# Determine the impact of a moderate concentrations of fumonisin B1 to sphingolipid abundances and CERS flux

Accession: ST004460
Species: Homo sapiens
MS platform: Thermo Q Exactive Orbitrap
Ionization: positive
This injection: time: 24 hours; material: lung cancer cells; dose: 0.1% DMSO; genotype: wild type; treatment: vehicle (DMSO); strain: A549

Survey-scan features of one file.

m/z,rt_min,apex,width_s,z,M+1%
834.700,16.23,6.7e5,12,1,57
908.865,16.23,3.0e5,32,-,-
839.790,16.23,2.4e5,23,-,-
1609.509,16.23,2.0e5,8,1,100
843.781,16.23,2.0e5,12,1,67
1026.849,16.25,7.6e5,25,1,70
344.225,16.25,1.8e5,6,-,-
838.786,16.26,4.2e5,23,-,-
809.743,16.26,2.9e5,24,-,-
1409.024,16.26,1.6e5,10,-,-
1813.496,16.26,1.6e5,6,1,98
838.822,16.27,1.7e5,20,-,-
917.264,16.28,1.7e5,5,2,56
808.739,16.29,4.8e5,24,-,-
848.761,16.30,2.9e5,29,1,27
729.676,16.30,1.8e5,7,-,-
846.755,16.33,1.5e6,48,1,63
982.791,16.33,2.3e5,35,-,-
748.697,16.34,2.2e5,20,1,55
851.710,16.37,2.3e5,30,1,69
608.566,16.41,2.0e5,15,-,-
620.566,16.42,5.5e5,16,1,40
1499.992,16.43,5.0e5,14,-,-
918.843,16.43,4.2e5,15,-,-
940.778,16.43,3.6e5,16,-,-
1480.016,16.43,6.9e5,12,-,-
1430.389,16.44,1.8e5,9,1,41
1424.392,16.46,4.9e5,13,-,-
601.519,16.46,1.8e5,13,1,48
1478.010,16.47,1.5e6,12,1,92
603.535,16.47,7.5e5,37,1,42
1456.028,16.47,7.2e5,13,1,101
1425.393,16.47,7.2e5,12,1,106
1435.039,16.47,4.3e5,10,1,88
775.636,16.47,4.1e5,17,-,-
1481.019,16.47,2.7e5,10,1,31
1521.973,16.47,2.7e5,14,1,119
941.781,16.47,2.2e5,14,-,-
563.540,16.47,2.2e5,26,-,-
976.746,16.47,1.8e5,15,-,-
770.681,16.48,1.6e6,18,1,54
1439.994,16.48,2.1e5,7,1,84
836.807,16.49,5.5e5,31,1,61
1500.995,16.49,4.6e5,13,1,57
652.602,16.49,1.4e6,13,-,-
975.741,16.49,2.9e5,15,-,-
776.640,16.49,2.8e5,17,-,-
901.726,16.51,3.0e5,19,1,70
647.647,16.52,1.7e6,12,1,43
653.606,16.54,6.3e5,13,1,29
841.763,16.57,1.6e5,29,-,-
897.732,16.60,6.8e5,28,-,-
932.865,16.61,9.8e5,54,-,-
879.811,16.61,9.1e5,25,-,-
883.763,16.61,6.1e5,26,-,-
910.822,16.61,2.4e5,18,1,60
1325.868,16.61,1.7e5,29,-,-
1325.369,16.62,2.4e5,29,-,-
357.147,16.62,1.8e5,129,-,-
642.610,16.63,1.7e5,15,-,-
882.760,16.64,1.9e6,30,-,-
956.776,16.64,6.9e5,18,-,-
953.828,16.64,4.1e5,18,-,-
866.818,16.64,2.7e5,21,-,-
929.831,16.64,2.3e5,46,-,-
1068.350,16.64,1.8e5,7,1,107
370.355,16.65,1.2e6,22,-,-
931.773,16.65,6.4e5,26,1,63
645.558,16.66,1.7e6,13,1,46
880.814,16.66,1.7e5,20,-,-
971.748,16.67,2.8e5,17,1,70
640.603,16.68,1.6e6,14,1,48
577.519,16.68,1.3e6,33,1,43
928.824,16.68,1.0e6,27,-,-
955.773,16.68,8.6e5,23,-,-
1461.055,16.68,5.6e5,14,-,-
898.735,16.68,4.1e5,29,1,35
1463.061,16.68,2.5e5,14,1,31
1006.880,16.68,2.3e5,48,-,-
1323.370,16.68,2.3e5,27,2,125
867.821,16.68,1.9e5,27,-,-
906.813,16.68,1.7e5,31,1,81
933.779,16.68,1.6e5,13,-,-
965.837,16.70,2.1e5,40,1,43
957.779,16.71,2.5e5,15,-,-
892.834,16.71,2.4e5,41,1,79
1466.010,16.72,2.7e5,14,1,90
933.868,16.73,7.0e5,53,-,-
1462.058,16.73,4.8e5,16,-,-
371.358,16.73,1.8e5,21,-,-
901.806,16.74,8.1e5,21,-,-
969.836,16.74,3.5e5,9,1,64
1324.869,16.74,3.0e5,24,-,-
884.769,16.74,1.9e5,32,-,-
947.748,16.74,1.7e5,30,-,-
964.834,16.75,3.3e5,38,-,-
1431.005,16.77,1.8e5,10,-,-
1326.368,16.77,1.5e5,27,-,-
711.548,16.78,1.6e5,14,1,62
937.821,16.79,1.8e5,46,-,-
696.577,16.80,5.7e5,14,1,31
1471.958,16.81,2.0e5,9,1,98
902.758,16.82,3.1e5,17,1,67
712.645,16.82,2.7e5,9,-,-
1427.994,16.83,1.2e6,9,1,85
1406.013,16.83,6.8e5,9,1,88
695.574,16.84,1.1e6,13,-,-
1425.046,16.84,1.0e6,10,1,32
1449.977,16.84,4.2e5,8,1,91
1322.870,16.84,1.8e5,17,-,-
1099.617,16.84,2.2e5,7,-,-
1500.074,16.85,2.6e5,16,1,58
721.669,16.85,2.0e5,25,-,-
1504.027,16.86,1.5e5,13,1,98
908.771,16.89,7.3e5,18,1,60
834.755,16.89,5.2e5,40,-,-
720.666,16.89,3.8e5,23,-,-
612.593,16.89,1.7e5,8,-,-
1499.071,16.90,2.8e5,17,-,-
1030.881,16.93,1.7e5,53,-,-
946.787,16.94,1.0e6,39,1,67
1572.431,16.96,3.9e5,18,1,148
1005.869,16.96,2.5e5,33,-,-
1578.429,16.96,1.9e5,16,-,-
835.759,16.97,3.0e5,36,-,-
698.666,17.00,3.4e5,9,1,55
550.593,17.00,2.1e5,8,1,42
1575.431,17.01,5.9e5,19,1,69
703.622,17.04,2.4e5,8,-,-
1475.993,17.04,2.2e5,13,1,91
663.629,17.04,2.0e5,10,-,-
930.850,17.04,1.5e6,50,1,63
1432.029,17.04,3.1e5,13,1,102
808.776,17.04,1.9e5,25,-,-
1454.011,17.05,6.2e5,13,1,94
1001.758,17.05,1.8e5,13,-,-
996.803,17.06,1.4e6,15,1,72
1449.056,17.06,1.2e6,13,1,96
887.690,17.07,1.0e6,8,1,62
903.664,17.07,3.3e5,8,1,64
1452.065,17.08,2.0e5,13,-,-
982.879,17.09,2.4e5,135,-,-
883.794,17.09,2.2e5,21,-,-
839.790,17.10,3.9e5,21,-,-
928.774,17.11,3.0e5,18,1,63
935.807,17.11,2.2e5,36,-,-
729.637,17.13,3.4e5,21,1,47
1208.332,17.14,1.7e5,8,-,-
724.682,17.15,6.1e5,8,1,46
838.787,17.15,5.8e5,19,-,-
689.645,17.15,2.3e5,23,-,-
1202.337,17.16,1.4e6,8,1,114
864.803,17.16,5.7e5,30,1,62
942.849,17.20,2.1e5,36,1,61
551.504,17.22,2.0e5,18,-,-
790.838,17.22,1.6e5,10,1,53
801.695,17.23,4.5e5,14,1,59
523.473,17.24,2.4e5,14,-,-
971.790,17.26,2.3e5,16,-,-
873.775,17.27,4.5e5,43,-,-
371.163,17.27,2.1e5,129,-,-
970.787,17.29,3.2e5,15,-,-
1053.869,17.29,2.1e5,21,-,-
872.771,17.33,7.8e5,45,-,-
1481.029,17.33,4.7e5,17,1,49
1052.865,17.33,2.5e5,24,-,-
1502.008,17.33,2.0e5,18,1,88
1477.077,17.34,5.2e5,16,1,35
1459.048,17.34,2.3e5,17,-,-
1475.071,17.37,1.0e6,17,1,87
1458.044,17.37,2.7e5,16,-,-
874.777,17.37,1.6e5,37,-,-
1480.026,17.38,4.8e5,18,-,-
981.869,17.38,4.2e5,52,-,-
935.884,17.38,2.0e5,27,-,-
877.727,17.38,1.5e5,27,-,-
934.880,17.41,3.0e5,31,-,-
718.641,17.42,2.9e5,16,1,24
947.749,17.42,1.5e5,20,-,-
717.638,17.45,1.2e6,15,-,-
980.865,17.46,6.2e5,50,-,-
957.789,17.46,2.3e5,24,1,77
721.590,17.47,8.8e5,15,1,60
914.818,17.47,4.4e5,36,-,-
1002.850,17.47,3.9e5,34,1,77
750.697,17.47,3.9e5,12,1,68
932.777,17.47,3.2e5,22,-,-
924.793,17.47,2.7e5,40,1,32
737.564,17.47,1.9e5,13,-,-
862.823,17.47,1.8e5,23,1,63
929.828,17.47,1.6e5,20,-,-
934.787,17.48,3.4e5,19,-,-
927.743,17.48,2.2e5,40,1,65
923.749,17.48,1.9e5,24,-,-
1437.055,17.48,1.8e5,10,1,73
860.771,17.48,1.8e5,17,1,73
369.352,17.52,1.7e6,20,1,30
952.834,17.52,1.5e6,24,1,64
922.787,17.52,1.4e6,41,1,63
907.773,17.52,7.5e5,26,-,-
